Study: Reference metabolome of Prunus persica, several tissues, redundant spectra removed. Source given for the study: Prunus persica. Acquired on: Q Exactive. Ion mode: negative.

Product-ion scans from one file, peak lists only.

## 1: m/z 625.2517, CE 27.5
Peak m/z	Int.
71.0139	0.17
115.0038	0.09
121.0296	1.00
237.0409	0.11

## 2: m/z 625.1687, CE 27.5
Peak m/z	Int.
59.0139	0.01
85.0297	0.01
93.0345	0.07
111.0455	0.01
119.0503	0.04
157.0770	0.02
163.0402	0.02
173.0356	0.02
173.0470	0.10
181.0775	0.01
183.0564	0.10
191.0564	0.16
215.0467	0.32
225.0677	0.01
243.0777	0.03
287.0679	1.00
288.0718	0.01
337.0934	0.04

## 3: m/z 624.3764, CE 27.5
Peak m/z	Int.
61.9883	1.00

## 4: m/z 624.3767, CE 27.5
Peak m/z	Int.
61.9884	1.00

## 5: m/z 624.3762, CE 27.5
Peak m/z	Int.
61.9884	1.00

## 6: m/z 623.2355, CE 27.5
Peak m/z	Int.
71.0138	0.18
115.0038	0.09
121.0297	1.00
237.0410	0.11

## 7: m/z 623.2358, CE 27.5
Peak m/z	Int.
71.0138	0.18
115.0038	0.09
121.0295	1.00
237.0407	0.10

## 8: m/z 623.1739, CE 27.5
Peak m/z	Int.
59.0139	0.04
61.9884	1.00
71.0139	0.03
85.0297	0.01
89.0246	0.02
101.0246	0.03
113.0248	0.01
116.9287	0.02
121.0297	0.03
122.0332	0.01
563.3077	0.05

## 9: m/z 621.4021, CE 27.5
Peak m/z	Int.
59.0139	1.00
209.1187	0.14
277.2173	0.21

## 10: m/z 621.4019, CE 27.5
Peak m/z	Int.
59.0139	1.00
209.1186	0.14
227.1283	0.01
277.2177	0.21

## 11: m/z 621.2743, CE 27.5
Peak m/z	Int.
73.0295	0.02
99.0091	0.02
99.9259	0.09
116.9287	1.00
117.0194	0.02
503.3397	0.02

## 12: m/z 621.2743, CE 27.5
Peak m/z	Int.
73.0297	0.02
99.0088	0.01
99.9259	0.10
116.9287	1.00
117.0195	0.02
117.9288	0.01
503.3384	0.04

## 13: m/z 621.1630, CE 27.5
Peak m/z	Int.
59.0139	0.03
61.9884	0.01
71.0140	0.02
75.0088	0.01
82.9542	0.01
89.0246	0.01
101.0244	0.01
121.0297	1.00

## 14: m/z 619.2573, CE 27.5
Peak m/z	Int.
59.0139	0.01
61.9883	0.01
67.9993	0.01
96.9599	0.01
197.1242	0.01
255.2333	0.01
277.2180	0.02
401.1404	0.01
415.1552	0.02
416.1653	0.17
430.1799	0.02
431.1892	0.01
458.1767	0.01
459.1837	1.00
460.1886	0.01
473.2001	0.14
474.2063	0.04
503.1725	0.01
511.1727	0.01
518.1246	0.01
518.1978	0.36
532.2106	0.06
533.2203	0.53
534.2233	0.01
547.1522	0.01
583.1223	0.02
587.2308	0.05
619.2570	0.54

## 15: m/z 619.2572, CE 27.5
Peak m/z	Int.
401.1415	0.03
415.1564	0.04
416.1651	0.17
430.1805	0.04
431.1890	0.02
459.1835	1.00
460.1863	0.02
473.1980	0.16
474.2070	0.05
503.1734	0.03
518.1967	0.37
532.2128	0.05
533.2206	0.51
534.2208	0.01
587.2317	0.05
619.2576	0.48

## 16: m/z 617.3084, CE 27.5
Peak m/z	Int.
59.9990	0.02
61.9884	1.00
63.0184	0.02
66.9039	0.02
78.9593	0.05
92.1016	0.04
116.9288	0.03
152.9957	0.04
160.8420	0.03
163.1134	0.05
170.2071	0.03
353.7665	0.03
372.0258	0.03
455.3547	0.19

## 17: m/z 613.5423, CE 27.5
Peak m/z	Int.
116.9285	0.01
255.2332	1.00

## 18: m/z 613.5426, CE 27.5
Peak m/z	Int.
116.9285	0.04
255.2333	1.00

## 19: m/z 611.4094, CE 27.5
Peak m/z	Int.
52.7837	0.56
53.5211	0.63
54.8284	0.84
56.8668	0.81
57.3562	0.80
77.7260	0.87
82.1768	0.75
151.2509	1.00
187.9770	0.93

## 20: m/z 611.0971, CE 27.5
Peak m/z	Int.
51.9311	0.51
59.0139	0.85
61.9886	0.86
116.9288	1.00
186.1257	0.79
290.1525	0.86
376.3492	0.75

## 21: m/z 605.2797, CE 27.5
Peak m/z	Int.
99.9259	0.09
116.9287	1.00

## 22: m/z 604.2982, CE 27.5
Peak m/z	Int.
59.0139	0.02
61.9884	1.00

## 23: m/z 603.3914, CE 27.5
Peak m/z	Int.
59.0140	0.01
61.9884	0.01
116.9289	0.03
603.3916	1.00

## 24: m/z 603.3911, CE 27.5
Peak m/z	Int.
61.9883	0.03
92.1004	0.01
95.0862	0.01
116.9284	0.01
131.9130	0.01
195.2150	0.01
334.0156	0.01
603.3918	1.00

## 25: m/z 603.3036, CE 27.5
Peak m/z	Int.
60.9932	0.18
88.9881	1.00
92.1011	0.01
471.3518	0.03

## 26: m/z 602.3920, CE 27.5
Peak m/z	Int.
61.9883	1.00
92.1013	0.01

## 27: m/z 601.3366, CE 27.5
Peak m/z	Int.
59.0139	0.05
61.9884	0.34
80.9168	0.09
82.9544	0.04
96.9601	0.05
173.0469	0.01
271.0244	0.01
313.0356	0.05
485.3280	0.04
519.3332	1.00
520.3387	0.02
534.1205	0.01
554.6616	0.01
586.8855	0.01
601.3376	0.65

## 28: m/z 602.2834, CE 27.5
Peak m/z	Int.
61.9884	1.00

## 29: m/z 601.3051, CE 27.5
Peak m/z	Int.
78.9592	0.07
79.9576	0.02
96.9602	1.00
503.3391	0.11
504.3421	0.01
505.3439	0.01

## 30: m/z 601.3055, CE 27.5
Peak m/z	Int.
59.0138	0.01
78.9590	0.07
79.9572	0.02
96.9602	1.00
209.1181	0.01
503.3392	0.12
504.3409	0.01
505.3441	0.01

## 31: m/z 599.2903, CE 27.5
Peak m/z	Int.
59.0140	0.03
61.9885	0.04
78.9591	0.06
92.1080	0.01
96.9601	1.00
121.0299	0.03
501.3245	0.15
503.3319	0.01

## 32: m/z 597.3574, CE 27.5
Peak m/z	Int.
73.8900	0.26
93.8853	0.24
116.9288	1.00
122.0948	0.32
145.1056	0.30
260.7171	0.30
366.9180	0.29

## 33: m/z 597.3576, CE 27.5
Peak m/z	Int.
149.1463	0.82
523.4670	0.86
533.4415	0.98
591.7770	1.00

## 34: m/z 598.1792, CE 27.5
Peak m/z	Int.
59.0139	0.02
61.9884	1.00
121.0296	0.15
122.0330	0.08
123.0345	0.02
201.1132	0.03
202.1165	0.01
535.3152	0.01

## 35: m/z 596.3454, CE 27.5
Peak m/z	Int.
61.9883	1.00
78.9590	0.01
152.9960	0.01

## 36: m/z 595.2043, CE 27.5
Peak m/z	Int.
71.0138	0.18
115.0038	0.09
121.0296	1.00
237.0409	0.11

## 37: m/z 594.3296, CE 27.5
Peak m/z	Int.
59.0139	0.04
61.9884	1.00
78.9591	0.24
96.9698	0.05
152.9960	0.25
153.9993	0.02
223.0009	0.04
223.1338	0.01
241.0122	0.07
277.2184	0.07
278.2217	0.14
315.0486	0.04
534.3489	0.02

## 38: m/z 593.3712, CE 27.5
Peak m/z	Int.
59.0139	1.00
61.9885	0.08
62.0130	0.01
71.0140	0.02
75.0090	0.04
78.9592	0.02
85.0297	0.01
86.0006	0.01
96.9599	0.01
116.9288	0.01
121.0300	0.02
122.0578	0.01
135.0454	0.01
160.0179	0.01
191.0568	0.01
227.0362	0.02
255.0305	0.06
284.0325	0.04
285.0388	0.02
338.8245	0.01
409.1576	0.01
458.2508	0.01
467.3179	0.02
519.2898	0.02
593.3701	0.04

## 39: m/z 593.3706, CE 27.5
Peak m/z	Int.
59.0139	1.00
61.9884	0.04
75.0089	0.03
92.1014	0.02
227.0351	0.03
255.0300	0.03
284.0331	0.01
533.3564	0.02
593.3696	0.03

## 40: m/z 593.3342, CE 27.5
Peak m/z	Int.
60.9932	0.17
88.0038	0.01
88.9881	1.00
89.0244	0.06

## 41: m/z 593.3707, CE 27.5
Peak m/z	Int.
59.0139	1.00
61.9885	0.03
88.9883	0.03
533.3433	0.04
593.3705	0.03

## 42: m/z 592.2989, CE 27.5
Peak m/z	Int.
59.0140	0.04
61.9884	1.00
92.1003	0.02

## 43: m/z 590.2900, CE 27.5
Peak m/z	Int.
50.4893	0.54
51.2665	0.51
51.7249	0.49
54.3255	0.53
61.9884	1.00
66.1460	0.58
69.5289	0.62
69.6728	0.63
71.3340	0.58
94.5491	0.64
114.1220	0.62
134.0473	0.82

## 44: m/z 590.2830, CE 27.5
Peak m/z	Int.
61.9884	1.00
88.9882	0.01

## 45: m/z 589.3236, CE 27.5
Peak m/z	Int.
72.9933	0.03
75.0087	1.00
471.3481	0.04
529.3530	0.01

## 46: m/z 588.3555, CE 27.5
Peak m/z	Int.
61.9884	1.00
82.9542	0.99
84.0092	0.46
84.9511	0.04
137.0246	0.03
215.0155	0.03
389.4703	0.03
503.3396	0.12
506.3420	0.03
565.9778	0.04

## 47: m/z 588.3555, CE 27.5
Peak m/z	Int.
61.9884	1.00
82.9542	0.99
84.0092	0.46
84.9511	0.04
137.0246	0.03
215.0155	0.03
389.4703	0.03
503.3396	0.12
506.3420	0.03
565.9778	0.04

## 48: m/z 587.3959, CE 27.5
Peak m/z	Int.
59.0140	0.01
61.9887	0.01
99.0089	0.01
116.9287	0.03
130.8958	0.01
132.1169	0.01
138.8616	0.01
147.9261	0.02
224.9888	0.01
323.3960	0.01
521.0331	0.01
587.3964	1.00

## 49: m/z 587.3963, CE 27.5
Peak m/z	Int.
59.0139	0.01
587.3965	1.00

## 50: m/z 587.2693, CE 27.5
Peak m/z	Int.
59.0139	0.03
61.9885	0.05
78.9591	0.05
89.0860	0.02
96.9603	0.05
96.9698	0.15
99.0090	0.03
99.9258	0.33
100.9338	0.05
106.0890	0.02
107.0005	0.02
115.9208	0.80
141.9366	0.02
157.0437	0.02
213.2678	0.03
216.1690	0.02
295.9713	0.02
361.2884	0.02
365.1179	0.02
473.5003	0.03
475.0119	0.03
487.3451	0.04
488.3481	0.11
489.3505	0.12
574.2313	0.02
587.2686	1.00

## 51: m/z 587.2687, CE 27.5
Peak m/z	Int.
59.0139	0.03
61.9885	0.03
87.0909	0.01
96.9697	0.03
99.0088	0.02
99.9259	0.37
100.9337	0.11
115.9208	0.83
116.9284	0.07
126.1611	0.02
143.8727	0.01
152.1450	0.01
177.1001	0.02
210.9771	0.01
223.8055	0.01
424.2336	0.02
487.3486	0.03
488.3479	0.03
489.3521	0.04
511.8389	0.01
587.2697	1.00
